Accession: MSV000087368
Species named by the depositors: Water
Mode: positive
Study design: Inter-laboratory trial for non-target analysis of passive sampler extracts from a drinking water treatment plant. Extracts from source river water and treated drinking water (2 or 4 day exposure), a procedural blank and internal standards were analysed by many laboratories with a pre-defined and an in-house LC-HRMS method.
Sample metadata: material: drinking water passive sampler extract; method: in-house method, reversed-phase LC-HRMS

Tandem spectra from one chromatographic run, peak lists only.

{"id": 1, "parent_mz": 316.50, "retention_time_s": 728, "masses": [75.024,75.030,118.032,256.199,256.206,256.213,257.211,257.216,258.185,258.190], "heights": [999,295,348,427,658,750,255,239,484,326]}

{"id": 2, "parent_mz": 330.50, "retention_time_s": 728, "masses": [75.025,76.026,77.023,117.071,118.073,242.230,243.232,286.218,287.221,328.264], "heights": [999,146,56,182,29,99,22,278,101,66]}

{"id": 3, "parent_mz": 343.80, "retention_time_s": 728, "masses": [75.025,76.027,117.071,230.214,242.228,286.218,287.223,288.221,328.261,328.271], "heights": [999,56,198,44,103,822,232,47,33,35]}

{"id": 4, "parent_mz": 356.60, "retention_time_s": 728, "masses": [75.028,117.073,118.032,182.189,183.169,256.208,257.211,274.217,286.218,352.289], "heights": [999,336,445,655,174,884,237,316,605,174]}

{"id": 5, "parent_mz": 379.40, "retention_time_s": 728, "masses": [75.024,117.071,118.032,256.206,274.219,286.218,287.221,328.269,368.258,369.260], "heights": [999,443,360,767,293,646,217,320,739,310]}

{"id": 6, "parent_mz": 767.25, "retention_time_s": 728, "masses": [117.074,286.223,328.266,329.269,338.047,340.046,346.276,352.286,368.255,446.054], "heights": [116,103,999,174,102,67,167,46,132,47]}

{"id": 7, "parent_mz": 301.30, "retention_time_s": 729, "masses": [75.024,76.027,88.059,117.072,242.228,243.228,258.183,286.218,287.221,288.219], "heights": [931,96,49,43,163,54,49,999,230,72]}

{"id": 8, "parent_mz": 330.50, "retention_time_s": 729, "masses": [75.024,76.026,77.023,117.073,118.073,242.228,243.232,286.218,287.221,328.266], "heights": [999,166,63,219,27,100,26,289,95,77]}

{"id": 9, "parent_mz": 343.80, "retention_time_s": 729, "masses": [75.026,76.026,117.073,230.212,242.228,242.232,286.218,287.224,288.221,328.269], "heights": [999,46,240,46,109,98,693,202,53,36]}

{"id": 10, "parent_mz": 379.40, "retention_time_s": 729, "masses": [75.026,117.072,118.029,256.211,274.217,286.218,287.229,328.269,368.261,369.260], "heights": [999,402,386,655,271,757,239,351,697,286]}

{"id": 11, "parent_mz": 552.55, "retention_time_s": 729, "masses": [75.024,117.070,286.218,287.224,328.264,329.272,346.273,347.271,347.282,368.253], "heights": [251,429,999,231,559,125,541,135,176,220]}

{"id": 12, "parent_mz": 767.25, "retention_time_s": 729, "masses": [117.073,286.221,328.266,329.269,336.053,338.047,340.047,346.276,347.277,368.258], "heights": [119,105,999,184,39,86,70,193,43,79]}

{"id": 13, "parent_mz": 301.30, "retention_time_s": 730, "masses": [75.026,76.026,88.058,117.070,242.228,258.188,286.219,287.222,288.203,288.224], "heights": [902,59,39,68,152,42,999,350,37,100]}

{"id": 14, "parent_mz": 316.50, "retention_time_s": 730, "masses": [74.040,75.027,75.032,117.075,118.031,118.038,256.213,258.190,258.202,274.227], "heights": [136,999,185,152,459,142,695,462,191,220]}

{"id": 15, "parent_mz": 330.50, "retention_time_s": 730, "masses": [75.024,76.026,77.023,117.072,118.073,242.230,286.219,287.222,288.217,328.267], "heights": [999,135,56,204,31,105,286,103,21,66]}

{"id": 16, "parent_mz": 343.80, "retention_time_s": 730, "masses": [75.024,76.026,117.070,117.073,230.208,242.230,286.219,287.222,288.217,328.267], "heights": [999,53,182,224,62,145,858,232,48,50]}

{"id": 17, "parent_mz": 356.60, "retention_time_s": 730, "masses": [75.024,75.031,117.072,118.031,182.190,183.175,256.209,257.214,274.217,286.223], "heights": [999,275,285,277,389,149,682,219,207,575]}

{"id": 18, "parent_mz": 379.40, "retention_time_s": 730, "masses": [75.026,117.072,118.031,256.209,257.205,274.222,286.219,287.224,328.264,368.258], "heights": [999,403,283,630,210,241,789,305,336,638]}

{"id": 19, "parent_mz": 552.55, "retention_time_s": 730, "masses": [75.026,117.073,286.219,287.224,328.267,329.272,346.279,347.277,347.290,368.261], "heights": [195,430,999,236,324,128,675,173,146,181]}

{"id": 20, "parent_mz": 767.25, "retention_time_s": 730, "masses": [117.072,286.219,328.267,329.272,330.263,336.053,338.045,340.045,346.282,368.258], "heights": [87,94,999,166,42,53,84,69,158,94]}

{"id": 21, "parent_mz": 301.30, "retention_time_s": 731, "masses": [75.026,76.026,77.023,88.059,117.075,242.228,258.183,286.221,287.219,288.222], "heights": [999,65,38,54,48,153,51,973,336,88]}

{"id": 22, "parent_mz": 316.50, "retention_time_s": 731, "masses": [75.024,75.027,118.031,256.195,256.211,257.207,257.214,258.181,258.186,258.195], "heights": [802,999,342,231,951,258,253,290,257,240]}

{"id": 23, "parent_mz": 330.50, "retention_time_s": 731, "masses": [75.024,76.025,77.022,117.072,118.070,118.073,242.228,286.218,287.222,328.264], "heights": [999,129,52,187,24,27,89,247,95,59]}

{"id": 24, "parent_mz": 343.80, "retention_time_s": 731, "masses": [75.026,76.026,76.027,117.072,230.210,242.226,242.230,286.218,287.222,288.217], "heights": [999,52,52,247,64,133,146,839,588,63]}

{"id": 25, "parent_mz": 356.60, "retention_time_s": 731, "masses": [75.024,117.072,118.034,182.190,183.166,183.177,256.206,257.214,274.215,286.221], "heights": [999,243,495,555,269,177,739,222,257,444]}

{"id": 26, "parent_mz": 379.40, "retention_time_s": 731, "masses": [75.024,117.073,118.031,256.206,274.215,286.221,328.264,328.274,368.255,369.258], "heights": [999,359,289,739,297,606,300,342,678,226]}

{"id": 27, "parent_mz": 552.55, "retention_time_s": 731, "masses": [75.024,117.069,286.218,287.219,328.262,328.272,346.276,347.277,368.253,368.266], "heights": [210,318,999,224,366,395,628,146,177,135]}

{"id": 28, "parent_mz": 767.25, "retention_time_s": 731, "masses": [117.072,286.218,328.267,329.269,338.047,340.052,346.279,352.281,368.261,446.057], "heights": [111,101,999,239,98,67,234,70,145,67]}

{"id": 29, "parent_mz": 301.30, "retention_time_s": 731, "masses": [75.026,76.025,117.072,242.228,243.233,256.209,258.183,286.219,287.224,288.219], "heights": [813,57,47,203,37,40,49,999,320,72]}

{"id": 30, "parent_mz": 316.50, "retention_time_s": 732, "masses": [74.043,75.026,117.072,118.031,256.195,256.211,257.210,258.193,274.215,300.202], "heights": [100,999,147,319,237,739,147,212,230,99]}

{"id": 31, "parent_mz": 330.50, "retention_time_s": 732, "masses": [75.025,76.025,77.023,117.072,242.231,286.219,287.219,288.217,288.222,328.264], "heights": [999,121,50,177,90,253,201,30,33,61]}

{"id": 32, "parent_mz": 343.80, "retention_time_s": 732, "masses": [75.025,76.025,117.072,118.032,230.213,242.231,286.219,287.224,288.219,328.269], "heights": [999,41,191,24,43,101,584,162,40,29]}

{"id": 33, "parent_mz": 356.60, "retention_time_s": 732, "masses": [75.025,117.070,118.032,182.192,183.176,256.209,257.210,274.215,286.223,352.287], "heights": [999,208,332,483,261,659,168,290,555,204]}

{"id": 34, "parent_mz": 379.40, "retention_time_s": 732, "masses": [75.026,117.070,118.029,256.206,274.215,286.219,287.224,328.267,368.258,369.263], "heights": [908,495,376,756,229,817,313,388,999,291]}

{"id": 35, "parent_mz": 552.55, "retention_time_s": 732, "masses": [75.025,117.072,286.219,287.224,328.262,329.269,346.276,347.280,368.255,399.147], "heights": [295,486,999,218,450,151,641,159,152,115]}

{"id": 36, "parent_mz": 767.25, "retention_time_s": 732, "masses": [117.072,286.219,328.267,329.274,336.048,338.052,340.044,346.281,368.266,446.048], "heights": [112,97,999,174,39,88,56,164,71,42]}

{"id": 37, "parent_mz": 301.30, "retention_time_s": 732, "masses": [75.025,76.025,77.021,117.072,242.228,243.230,258.190,286.218,287.219,288.214], "heights": [892,50,40,48,164,35,50,999,280,72]}

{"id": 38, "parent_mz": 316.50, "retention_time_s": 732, "masses": [74.041,75.026,118.032,182.188,256.211,257.207,257.216,258.188,272.203,274.224], "heights": [127,999,374,145,837,145,182,236,127,254]}

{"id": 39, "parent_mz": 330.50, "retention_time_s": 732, "masses": [75.025,76.026,77.022,117.072,118.074,242.228,286.218,287.222,288.217,328.264], "heights": [999,158,59,206,34,102,274,100,19,70]}

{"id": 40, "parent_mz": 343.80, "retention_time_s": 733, "masses": [75.026,76.026,117.072,230.213,242.228,286.218,287.224,288.214,288.219,288.224], "heights": [999,59,252,47,130,737,246,43,53,50]}

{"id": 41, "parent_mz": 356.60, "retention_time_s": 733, "masses": [75.026,117.072,118.031,182.190,183.172,256.209,257.212,274.217,286.214,352.286], "heights": [999,312,273,793,238,875,198,263,270,198]}

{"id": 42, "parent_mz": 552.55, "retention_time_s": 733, "masses": [75.025,117.073,286.221,287.222,328.262,346.281,347.277,368.253,368.269,399.150], "heights": [281,461,999,339,422,577,161,131,151,191]}

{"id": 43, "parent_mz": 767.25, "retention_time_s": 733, "masses": [117.072,286.218,328.269,329.267,330.268,338.050,340.050,346.273,352.281,368.258], "heights": [142,104,999,190,67,116,104,182,66,165]}

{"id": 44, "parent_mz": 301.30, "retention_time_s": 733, "masses": [74.042,75.027,76.023,88.056,242.230,258.185,286.220,287.221,288.216,288.228], "heights": [56,999,60,53,161,50,906,294,74,45]}

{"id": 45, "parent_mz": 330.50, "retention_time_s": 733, "masses": [75.025,76.027,77.023,117.071,118.075,242.230,243.234,286.218,287.221,328.266], "heights": [999,150,56,229,35,98,31,277,91,73]}

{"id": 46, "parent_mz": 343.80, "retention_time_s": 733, "masses": [75.025,76.027,117.073,230.212,230.216,242.228,242.232,286.220,287.224,288.219], "heights": [999,53,260,47,44,115,109,742,239,48]}

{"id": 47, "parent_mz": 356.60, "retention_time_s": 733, "masses": [75.025,117.073,118.030,182.191,183.173,256.208,257.207,257.221,274.222,286.213], "heights": [999,222,317,670,310,766,149,137,302,195]}

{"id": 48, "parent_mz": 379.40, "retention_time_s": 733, "masses": [75.024,117.073,118.029,256.210,274.222,286.220,287.226,328.269,368.258,369.265], "heights": [894,459,313,711,211,663,218,361,999,395]}

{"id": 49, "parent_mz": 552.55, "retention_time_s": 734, "masses": [75.025,117.073,286.220,287.224,328.266,346.276,347.279,368.258,438.165,438.185], "heights": [263,452,999,286,466,698,154,170,162,144]}

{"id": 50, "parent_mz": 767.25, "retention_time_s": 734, "masses": [117.073,286.220,328.266,329.266,330.263,336.055,338.052,340.047,346.278,368.260], "heights": [108,80,999,191,48,53,113,89,157,86]}

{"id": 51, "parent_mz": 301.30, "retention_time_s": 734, "masses": [74.041,75.025,76.024,117.073,242.232,243.232,258.192,286.218,287.221,288.228], "heights": [48,982,70,77,176,46,52,999,282,62]}

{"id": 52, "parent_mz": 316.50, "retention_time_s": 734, "masses": [75.024,118.032,118.035,256.201,256.212,256.221,257.211,257.216,258.189,274.214], "heights": [999,314,278,459,607,147,190,143,175,190]}

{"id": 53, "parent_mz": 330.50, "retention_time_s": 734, "masses": [75.024,76.026,77.021,117.071,118.075,242.230,286.218,287.221,288.214,328.266], "heights": [999,145,63,239,36,120,351,122,21,80]}

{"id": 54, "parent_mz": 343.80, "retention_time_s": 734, "masses": [75.025,76.024,76.027,117.073,230.210,230.214,242.232,286.218,287.223,288.218], "heights": [999,45,47,231,41,49,130,689,232,46]}

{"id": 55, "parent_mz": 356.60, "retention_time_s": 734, "masses": [75.025,117.070,118.033,182.189,183.171,256.212,257.211,274.214,286.220,352.283], "heights": [995,170,355,556,270,999,194,259,327,205]}

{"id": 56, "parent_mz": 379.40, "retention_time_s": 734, "masses": [75.025,117.071,118.030,256.210,274.217,286.222,287.223,328.268,368.257,369.251], "heights": [999,448,351,675,325,792,262,317,989,253]}

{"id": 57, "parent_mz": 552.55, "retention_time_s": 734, "masses": [75.024,117.074,286.220,286.237,287.221,328.263,346.275,347.281,368.260,438.164], "heights": [236,366,999,198,199,374,478,146,169,116]}

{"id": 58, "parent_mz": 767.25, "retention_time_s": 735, "masses": [117.074,286.215,328.263,329.268,336.047,338.051,340.046,346.278,352.283,368.254], "heights": [88,90,999,192,69,96,68,176,49,100]}

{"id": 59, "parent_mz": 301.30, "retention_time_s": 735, "masses": [75.024,76.023,117.073,118.029,242.213,242.228,258.185,286.220,287.221,288.219], "heights": [840,55,53,35,36,178,75,999,383,75]}

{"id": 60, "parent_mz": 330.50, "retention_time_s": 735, "masses": [75.024,76.026,77.023,117.072,118.073,242.230,286.218,287.219,288.219,328.266], "heights": [999,179,64,218,34,114,301,115,26,70]}
